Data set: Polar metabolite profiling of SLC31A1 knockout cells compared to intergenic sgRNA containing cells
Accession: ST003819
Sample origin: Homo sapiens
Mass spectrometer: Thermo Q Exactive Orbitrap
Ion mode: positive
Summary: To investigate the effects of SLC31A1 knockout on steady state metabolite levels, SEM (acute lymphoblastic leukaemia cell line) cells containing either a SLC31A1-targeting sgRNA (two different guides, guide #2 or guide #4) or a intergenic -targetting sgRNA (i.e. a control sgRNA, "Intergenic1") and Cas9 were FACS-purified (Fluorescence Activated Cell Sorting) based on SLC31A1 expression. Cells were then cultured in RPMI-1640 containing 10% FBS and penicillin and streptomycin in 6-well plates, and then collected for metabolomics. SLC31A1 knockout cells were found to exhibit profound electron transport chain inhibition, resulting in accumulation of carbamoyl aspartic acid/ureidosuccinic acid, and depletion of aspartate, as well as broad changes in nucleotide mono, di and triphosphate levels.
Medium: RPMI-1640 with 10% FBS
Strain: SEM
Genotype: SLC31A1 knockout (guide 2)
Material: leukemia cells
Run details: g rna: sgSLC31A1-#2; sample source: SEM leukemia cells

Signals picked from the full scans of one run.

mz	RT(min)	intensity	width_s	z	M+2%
197.101	14.31	4.0e5	19	-	-
185.059	14.31	2.4e5	20	-	-
253.096	14.31	1.9e5	22	-	-
185.116	14.31	1.9e5	18	-	-
396.214	14.31	1.7e5	18	-	-
714.558	14.31	1.7e5	13	-	-
185.196	14.31	1.6e5	15	-	-
229.091	14.31	1.2e5	15	-	-
184.130	14.33	1.1e6	25	-	-
116.071	14.33	6.4e5	25	-	-
187.131	14.33	3.2e5	26	-	-
219.083	14.33	1.8e5	19	-	-
175.127	14.35	9.4e5	22	-	-
75.075	14.35	3.2e5	8	-	-
386.206	14.35	2.9e5	19	1	-
207.109	14.35	2.5e5	19	-	-
136.103	14.35	1.6e5	5	-	-
138.105	14.37	9.5e5	20	1	-
146.165	14.37	4.1e5	128	-	-
175.179	14.37	3.7e5	14	-	-
175.056	14.37	3.5e5	7	-	-
109.101	14.37	2.2e5	484	-	-
167.104	14.39	1.0e6	24	-	-
122.084	14.39	2.3e5	22	-	-
97.991	14.39	2.0e5	292	-	-
185.120	14.43	5.2e5	14	-	-
175.058	14.43	3.2e5	9	-	-
157.108	14.43	2.7e5	25	-	-
168.138	14.43	2.7e5	491	-	-
175.183	14.43	2.7e5	5	-	-
714.641	14.43	2.2e5	8	-	-
185.062	14.43	2.0e5	13	-	-
160.181	14.45	1.6e5	115	-	-
212.104	14.49	1.7e5	23	-	-
190.050	14.49	1.5e5	471	-	-
420.331	14.51	1.2e5	81	-	-
714.726	14.59	1.5e5	7	-	-
128.953	14.65	5.6e5	84	-	-
252.163	14.65	1.6e5	20	-	-
189.134	14.75	7.1e5	19	1	-
